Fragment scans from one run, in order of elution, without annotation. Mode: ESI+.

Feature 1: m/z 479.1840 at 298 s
95.083	341
113.138	331
186.050	301
187.988	271
205.045	623
217.126	266
239.220	301
273.223	246
327.122	256
333.206	246
343.222	347
441.256	301
447.231	356
459.274	999
460.276	377
463.245	497
477.205	266
477.263	894

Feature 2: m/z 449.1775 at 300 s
81.959	51
144.068	50
146.090	62
151.075	52
169.054	55
173.020	388
199.056	52
226.952	55
263.139	66
273.220	58
274.228	72
328.242	65
349.160	55
360.694	64
411.251	56
429.259	52
446.231	145
447.250	999

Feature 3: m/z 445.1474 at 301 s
169.029	184
173.016	443
174.026	356
191.100	191
202.960	187
205.116	207
255.205	298
258.242	268
273.221	999
274.226	236
327.232	310
385.237	204
411.254	204
425.265	440
426.275	246
429.263	204
442.300	259
443.278	317

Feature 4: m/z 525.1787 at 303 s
161.129	203
251.051	170
407.194	153
407.311	151
423.246	156
445.234	561
447.252	999
449.262	318
450.270	255
463.244	230
463.277	444
466.238	159
472.284	153
481.289	309
482.300	156
485.262	153
523.265	534
523.298	290

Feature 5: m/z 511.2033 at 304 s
130.162	142
197.051	126
215.108	134
226.062	139
229.205	121
237.074	118
254.052	129
265.884	116
269.991	129
453.254	136
467.311	999
468.317	183
469.256	461
470.268	154
482.164	142
487.264	237
497.302	131
509.280	273

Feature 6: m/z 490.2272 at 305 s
113.022	177
147.116	177
173.018	311
263.129	179
361.250	307
379.260	217
381.275	269
407.257	193
425.264	191
435.290	217
447.252	535
448.251	182
449.260	258
453.298	999
454.304	347
455.303	186
471.311	690
472.315	302

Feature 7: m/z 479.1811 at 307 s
109.102	228
149.021	344
161.061	195
167.033	632
175.147	172
184.994	176
187.011	399
188.019	172
197.051	226
219.171	183
257.223	202
273.221	305
275.234	281
357.270	174
459.222	537
460.231	273
461.222	217
477.238	999

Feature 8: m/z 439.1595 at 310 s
131.081	392
133.102	368
145.094	392
167.034	687
167.062	408
217.088	368
219.174	368
249.110	408
257.224	408
271.200	416
273.217	735
311.232	999
329.241	400
344.701	376
421.229	408
423.276	599
424.307	527
437.233	591

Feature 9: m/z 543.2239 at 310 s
150.064	246
152.944	224
181.015	233
284.115	276
325.661	297
467.304	288
482.299	487
498.500	224
499.215	362
500.218	659
501.214	512
508.483	271
511.296	616
511.615	233
519.224	336
540.305	267
541.260	319
541.312	999

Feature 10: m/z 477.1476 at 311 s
167.032	333
175.073	161
187.016	372
187.145	170
189.011	165
219.178	147
257.224	379
271.205	151
273.220	999
274.225	157
275.236	395
423.203	144
439.234	203
441.215	345
443.214	199
458.266	184
459.230	897
460.229	521

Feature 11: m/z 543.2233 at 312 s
209.043	309
263.155	460
310.012	351
315.897	345
380.806	448
393.246	315
422.181	315
467.314	381
473.241	375
481.220	363
482.294	363
499.219	999
502.239	587
511.297	436
512.298	533
519.231	351
537.250	375
541.309	636

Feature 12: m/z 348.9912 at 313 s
105.065	722
131.082	814
134.996	925
137.094	759
151.070	722
162.093	685
197.093	889
214.918	722
247.013	648
247.132	907
282.905	703
298.995	666
303.145	889
316.662	999
329.060	666
331.081	907
333.217	889
347.262	814

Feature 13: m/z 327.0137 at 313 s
149.060	350
151.055	395
152.062	999
153.070	679
187.012	358
206.153	336
215.025	649
223.032	365
227.088	403
229.108	656
233.038	403
251.044	537
267.082	343
273.086	380
283.260	336
284.951	388
285.282	597
325.238	350

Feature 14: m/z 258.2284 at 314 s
137.057	593
145.101	745
153.062	745
177.122	932
181.076	643
184.128	694
187.170	999
189.168	898
199.831	847
218.971	593
226.050	745
239.143	593
240.126	661
240.271	915
243.216	694
250.034	745
256.300	983

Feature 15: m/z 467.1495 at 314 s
105.075	333
159.115	353
167.143	353
174.027	333
235.095	340
362.178	544
363.190	557
379.177	442
389.204	333
395.250	999
396.175	353
396.260	462
397.051	428
420.242	353
425.264	333
447.246	367
449.257	516
465.256	931

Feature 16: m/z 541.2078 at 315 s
116.079	103
205.129	113
213.142	130
265.066	225
275.009	103
293.167	150
293.890	104
297.145	240
354.156	108
403.185	104
509.277	137
511.298	143
512.301	122
517.181	137
517.221	110
523.298	185
524.308	191
539.293	999

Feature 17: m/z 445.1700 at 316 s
133.101	25
135.113	29
149.129	25
153.054	25
163.144	29
173.019	41
177.123	30
185.131	28
187.144	33
188.148	27
201.162	29
215.178	32
253.195	27
255.210	98
273.220	999
274.222	164
409.233	44
427.244	84

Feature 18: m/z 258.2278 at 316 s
74.060	607
111.955	621
157.028	540
159.115	472
175.109	486
187.148	999
189.176	715
205.100	526
206.113	553
226.199	782
243.206	715

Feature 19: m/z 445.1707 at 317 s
149.130	29
159.115	25
161.131	41
163.146	25
177.089	30
185.131	25
239.087	26
255.209	58
271.202	38
273.220	999
274.223	233
275.227	32
399.252	74
400.256	24
409.235	48
427.248	80
428.247	26
443.275	33

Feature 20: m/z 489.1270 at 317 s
153.052	84
165.129	75
173.018	124
179.148	101
195.133	78
213.133	83
257.223	77
259.177	93
263.045	80
274.237	75
425.277	75
445.225	101
447.249	999
448.252	289
449.227	153
449.259	109
471.301	121
473.277	136

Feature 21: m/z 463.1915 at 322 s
152.074	357
187.034	999
212.055	365
231.180	396
257.161	396
274.225	396
344.683	365
377.212	420
383.152	452
398.782	365
423.249	523
423.487	365
424.255	373
425.223	404
427.247	388
433.228	373
441.255	809
447.248	428

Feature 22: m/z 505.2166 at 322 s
150.113	82
181.055	75
187.034	303
188.039	185
244.142	85
271.172	75
297.226	80
298.944	82
437.268	130
447.247	115
449.228	86
455.277	165
463.278	999
464.240	97
464.282	243
465.280	101
487.304	169
503.292	100

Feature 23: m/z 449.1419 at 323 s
173.020	99
273.214	26
274.223	25
297.220	22
421.234	28
435.782	20
446.234	56
447.249	999

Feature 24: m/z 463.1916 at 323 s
149.018	134
161.135	183
178.095	167
187.034	999
188.044	268
188.151	164
193.080	140
272.915	152
316.227	134
403.289	137
423.256	305
427.275	161
433.219	134
439.220	155
441.263	180
443.279	131
451.252	152
461.247	140

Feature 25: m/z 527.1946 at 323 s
149.136	231
229.187	247
257.103	342
275.232	294
285.136	255
329.050	187
346.651	199
428.205	227
447.249	235
448.257	263
449.225	999
450.230	307
454.161	203
465.286	211
491.718	243
495.267	888
497.271	239
525.280	935

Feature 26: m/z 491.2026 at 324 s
173.017	22
235.175	22
273.220	34
275.237	34
278.084	25
288.911	23
316.248	22
429.310	25
447.251	144
448.255	148
449.229	999
450.230	292
451.233	38
455.284	28
467.240	69
468.244	30
473.299	55
475.268	22

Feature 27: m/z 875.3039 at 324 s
173.017	119
297.219	34
335.145	31
370.035	31
391.186	44
419.920	33
445.232	31
447.247	195
448.257	178
449.229	999
450.230	240
451.240	66
452.275	38
465.259	36
467.237	145
468.254	52
478.266	33
873.483	80

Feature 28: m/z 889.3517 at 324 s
173.054	87
187.034	365
188.037	91
333.170	86
390.269	94
413.244	98
420.263	81
447.249	211
449.229	375
450.228	149
463.277	999
464.282	303
465.198	225
465.289	387
466.206	129
466.262	165
466.293	175
470.228	81

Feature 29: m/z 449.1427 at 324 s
173.020	168
174.021	49
178.010	49
231.067	40
393.247	40
446.234	59
447.250	999

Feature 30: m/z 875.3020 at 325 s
447.248	111
448.252	43
449.228	999
450.231	299
451.233	79
467.240	57

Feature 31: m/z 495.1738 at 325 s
109.100	174
136.997	181
178.098	211
179.079	188
381.176	228
396.235	221
447.252	446
450.238	225
451.236	670
451.279	999
452.280	221
453.300	188
456.287	178
465.249	201
475.305	221
482.500	181
493.245	218
493.286	375

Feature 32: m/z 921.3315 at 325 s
395.221	264
413.231	239
427.253	112
447.251	122
448.265	150
449.227	999
450.227	225
451.284	79
490.265	93
491.266	104
493.280	121
494.248	90
494.286	91
495.273	535
496.276	185
497.277	145
497.317	112
499.280	95

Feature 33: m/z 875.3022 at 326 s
447.248	66
449.228	999
450.232	291
451.235	44
467.238	31

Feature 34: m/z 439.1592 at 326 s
119.085	477
147.119	450
151.038	450
151.070	684
161.129	441
167.035	999
201.175	477
204.104	522
254.198	423
273.211	432
306.968	468
359.263	450
363.231	414
365.852	450
423.225	459
423.283	612
423.332	495
437.228	675

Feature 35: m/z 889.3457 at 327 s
447.249	177
449.230	365
450.234	214
451.238	157
461.228	296
462.267	173
463.245	534
463.277	951
464.237	145
464.288	244
465.203	620
465.294	999
466.205	286
466.295	322
467.211	224
467.242	109
467.314	278
481.280	167

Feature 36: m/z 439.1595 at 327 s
123.118	288
153.053	508
167.037	485
189.161	559
201.164	288
204.152	299
205.123	288
231.143	327
261.219	519
273.931	339
275.235	384
345.703	446
353.100	305
382.190	361
383.311	316
422.268	299
423.284	740
437.234	999

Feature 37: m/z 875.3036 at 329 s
158.964	32
173.021	88
242.726	32
331.276	41
402.921	35
444.887	35
445.239	44
447.247	307
448.253	242
449.227	999
450.232	369
450.297	34
451.233	55
453.297	34
871.469	66
872.504	68
873.494	116
873.688	33

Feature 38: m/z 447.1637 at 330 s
153.025	186
159.115	193
173.019	931
174.026	257
178.130	200
200.147	190
219.195	186
240.113	203
243.946	206
274.220	251
297.218	224
355.235	203
383.213	186
421.222	193
429.265	999
430.265	440
431.076	193
445.232	647

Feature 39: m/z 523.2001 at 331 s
125.024	327
152.045	300
173.022	577
285.021	300
289.063	322
301.222	300
423.246	305
441.265	333
447.249	999
448.250	660
465.294	339
479.291	339
481.220	344
481.292	411
482.298	527
509.277	627
521.244	344
521.281	388

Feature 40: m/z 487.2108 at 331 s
121.104	47
128.062	50
173.020	220
189.091	61
213.018	50
215.178	63
272.215	47
297.218	82
315.226	51
407.304	70
445.228	93
447.249	999
448.248	237
449.226	157
450.267	101
455.280	70
465.257	79
485.247	63

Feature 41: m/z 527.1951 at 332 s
161.132	103
173.017	312
198.108	115
235.054	119
273.215	154
447.250	999
448.252	590
449.225	150
449.265	132
465.295	284
466.303	125
481.295	238
483.304	357
484.293	132
509.287	387
510.289	198
524.309	368
525.315	952

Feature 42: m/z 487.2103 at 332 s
173.019	185
174.021	23
175.073	24
259.167	46
305.255	24
353.248	24
407.287	34
425.307	26
445.231	23
447.249	999
448.253	241
449.257	78
455.276	31
465.257	45
466.259	36
467.283	27
467.314	22
473.280	27

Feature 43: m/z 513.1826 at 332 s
173.025	877
176.086	588
197.085	544
203.105	544
243.089	622
273.217	555
298.143	699
309.725	633
350.161	644
410.196	677
447.257	677
459.076	555
469.256	999
469.295	955
473.288	710
493.286	932
495.303	799
510.299	788

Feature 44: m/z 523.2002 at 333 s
153.055	37
173.020	291
174.024	58
200.043	43
242.110	37
319.042	38
447.248	999
448.252	351
448.320	38
449.261	135
463.218	44
465.258	58
465.297	111
466.262	57
483.309	66
509.288	65
512.220	40
514.817	51

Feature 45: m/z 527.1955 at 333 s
173.019	190
174.026	32
175.037	27
191.034	21
297.213	29
447.249	999
448.252	338
449.259	38
465.259	46
465.300	24
466.271	27
481.292	24
483.302	67
484.315	31
487.194	34
488.269	21
509.285	50
525.318	116

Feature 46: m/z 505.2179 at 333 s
125.020	170
149.022	174
167.033	298
173.019	266
187.145	168
213.072	265
257.225	185
258.226	132
275.236	657
276.236	162
447.249	999
448.254	198
449.254	142
469.294	526
470.294	137
484.252	95
487.305	814
488.308	388

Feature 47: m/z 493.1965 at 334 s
107.085	71
153.126	68
173.019	103
173.136	67
174.022	154
187.144	106
189.164	65
199.065	84
274.226	94
275.236	143
297.219	70
448.250	306
449.255	999
450.257	267
455.279	211
473.288	297
474.291	110
475.286	77

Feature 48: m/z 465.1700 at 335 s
161.135	133
177.127	207
187.148	133
190.999	323
209.009	270
217.085	128
255.208	157
273.219	547
275.236	131
378.056	138
407.276	133
425.271	163
444.237	293
444.743	159
447.248	783
448.251	290
453.740	145
463.222	999

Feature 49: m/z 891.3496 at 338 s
273.219	445
425.265	297
426.273	225
444.236	113
444.741	159
463.222	999
464.226	396
465.226	208
466.258	112
469.291	196
470.300	328
519.256	129
520.260	113
656.368	427
656.873	383
657.372	132
887.472	136
888.478	119

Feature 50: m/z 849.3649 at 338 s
153.054	142
159.116	43
257.225	65
271.203	57
273.218	164
274.222	57
275.232	50
301.069	53
302.068	46
407.255	53
421.227	108
422.228	41
425.265	999
426.271	433
427.273	137
575.296	144
576.301	47
847.515	43

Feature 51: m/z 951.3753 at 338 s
173.023	75
250.964	58
447.248	400
448.250	111
461.276	69
480.189	61
497.194	64
523.302	253
524.305	116
525.278	134
525.314	136
526.309	112
527.296	999
528.298	294
529.303	79
531.290	127
949.453	97
949.505	78

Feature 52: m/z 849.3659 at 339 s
151.038	26
153.054	36
257.225	45
273.219	38
275.236	30
301.067	49
407.258	27
421.231	89
422.232	50
425.268	999
426.271	266
427.272	48
575.298	65
576.301	42

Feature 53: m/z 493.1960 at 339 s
133.110	51
163.111	71
173.021	122
174.021	127
217.041	99
235.981	53
255.211	61
273.219	58
274.224	56
275.225	56
360.997	53
448.254	350
449.256	999
450.259	348
451.257	56
467.267	84
481.199	48
491.276	455

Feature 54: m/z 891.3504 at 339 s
273.145	166
273.219	352
274.220	151
425.268	280
426.270	172
444.240	298
444.736	146
447.249	189
463.223	999
464.227	557
465.256	322
467.267	164
469.291	217
470.298	240
615.262	172
656.369	616
656.873	343
657.368	399

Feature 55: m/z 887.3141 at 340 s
153.055	103
421.230	100
425.262	97
429.203	155
447.250	355
461.224	123
462.256	108
463.220	999
464.227	425
465.255	226
465.294	460
466.257	111
466.300	97
467.275	187
613.249	102
615.259	128
656.367	176
656.879	168

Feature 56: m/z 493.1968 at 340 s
173.020	45
217.047	32
367.700	34
413.260	47
425.271	34
426.276	59
427.288	43
435.250	65
436.247	34
445.289	34
447.245	53
448.251	82
449.257	758
450.260	197
451.257	70
467.272	40
473.284	65
491.275	999

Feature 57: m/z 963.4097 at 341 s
273.220	29
425.266	25
447.253	21
491.274	161
492.278	74
493.291	999
494.293	392
495.291	69
496.299	28
497.285	42
537.308	21
541.311	64
959.561	45

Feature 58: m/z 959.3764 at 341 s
151.033	44
153.052	53
254.002	46
425.268	194
448.256	46
487.241	48
489.264	47
491.272	113
492.273	142
493.290	999
494.294	261
494.466	49
523.294	64
532.301	56
537.327	45
539.305	60
541.313	80
948.210	46

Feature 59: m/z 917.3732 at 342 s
173.020	126
447.250	999
448.250	323
449.253	102
451.262	46
451.289	77
465.259	56
491.274	361
491.336	49
492.277	132
493.254	65
493.288	172
494.294	91
495.302	64
496.312	67
497.284	68
498.321	51
915.531	164

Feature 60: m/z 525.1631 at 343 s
147.126	42
153.075	42
161.079	42
172.994	42
173.021	299
174.021	55
187.020	44
263.000	42
288.238	37
379.278	49
447.248	999
448.253	370
449.254	53
450.685	40
465.247	42
488.289	43
509.220	41
522.370	40

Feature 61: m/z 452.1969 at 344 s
107.088	275
173.020	281
174.027	381
195.070	393
201.164	287
243.132	281
249.003	293
263.178	306
269.151	293
271.175	387
317.140	318
336.925	293
357.248	337
382.727	387
389.892	281
393.274	318
449.253	999
450.267	705

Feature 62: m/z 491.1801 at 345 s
173.019	97
174.024	23
217.046	62
273.220	29
447.249	999
448.253	652
449.256	177
450.258	23
465.257	29
467.266	23

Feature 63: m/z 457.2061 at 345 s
109.097	313
143.088	321
151.037	572
153.054	999
177.053	290
187.152	286
188.154	353
193.089	368
201.166	309
209.156	431
258.246	294
273.216	525
275.232	353
301.136	411
407.258	294
425.266	309
426.269	278
443.215	337

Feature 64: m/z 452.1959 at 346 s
110.100	149
125.122	178
137.132	174
159.115	146
174.019	174
181.044	266
189.100	184
199.028	149
203.187	171
241.200	171
247.163	162
305.022	159
334.249	171
393.302	190
409.273	257
427.286	193
449.256	999
450.251	510

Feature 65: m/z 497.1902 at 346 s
150.137	329
191.115	372
195.098	366
226.951	366
273.216	391
315.138	348
355.194	378
425.257	447
435.277	354
453.260	515
458.224	335
479.268	497
481.287	385
483.265	335
494.295	782
494.564	403
495.280	981
495.299	999

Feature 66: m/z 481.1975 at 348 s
151.078	183
177.122	170
201.099	177
245.146	234
259.162	218
296.139	305
297.145	337
313.211	193
327.222	363
347.192	202
363.183	215
365.204	466
451.277	244
463.277	999
464.284	626
465.284	228
478.259	806
479.273	909

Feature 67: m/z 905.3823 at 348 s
151.072	81
162.025	100
173.020	134
245.150	98
447.248	794
448.251	394
450.268	135
465.294	103
477.259	98
479.275	170
480.281	174
481.290	999
482.291	460
483.301	114
484.282	90
491.283	92
901.518	98
902.522	89

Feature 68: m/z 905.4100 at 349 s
153.055	66
158.959	65
173.015	69
226.950	66
351.186	91
364.208	82
365.201	132
447.249	999
448.249	254
449.258	188
479.278	194
481.293	442
481.326	388
482.303	189
483.298	77
491.281	82
889.547	78
902.538	93

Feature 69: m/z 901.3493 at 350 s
153.057	198
173.019	297
251.086	64
365.208	110
425.259	175
439.290	64
447.249	999
448.250	192
463.285	75
465.256	116
477.262	79
479.278	199
480.326	69
481.289	406
481.326	528
482.323	143
483.305	104
487.377	68

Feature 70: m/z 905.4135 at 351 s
173.021	94
174.027	40
365.202	45
415.066	40
426.272	40
445.232	69
447.249	999
448.253	392
465.257	107
467.302	38
479.279	75
480.280	42
481.326	653
482.293	245
482.333	268
483.300	87
483.329	62
484.311	38

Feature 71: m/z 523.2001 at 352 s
173.020	256
173.143	96
175.141	100
181.047	96
189.165	98
249.033	172
304.886	101
361.236	220
447.247	999
448.251	273
463.280	199
464.278	162
481.264	160
483.265	111
504.319	109
506.251	103
508.223	105
520.307	123

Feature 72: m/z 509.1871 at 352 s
173.015	467
174.024	311
213.962	293
221.143	335
255.084	335
288.181	335
297.213	359
301.104	299
373.238	287
447.249	999
448.260	479
465.292	592
467.340	299
491.281	676
492.216	365
507.240	544
507.259	682
507.304	700

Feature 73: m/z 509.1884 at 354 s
173.020	22
447.247	116
448.250	79
449.261	24
465.297	999
465.355	22
466.298	191
467.300	80
495.315	25
507.233	46
507.298	58

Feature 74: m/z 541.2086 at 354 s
187.148	255
237.108	221
252.134	201
270.128	221
355.183	213
361.233	604
362.236	410
391.169	228
393.266	213
462.279	213
481.289	252
492.260	228
506.278	224
507.286	306
509.290	500
510.286	375
523.302	999
524.304	395

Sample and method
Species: Cyanobacteria
Instrument: maXis
Preparation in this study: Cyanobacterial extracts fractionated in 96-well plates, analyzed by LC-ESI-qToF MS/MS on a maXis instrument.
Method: LC-ESI-qToF MS/MS, maXis
Project: Cyanobacteria
Repository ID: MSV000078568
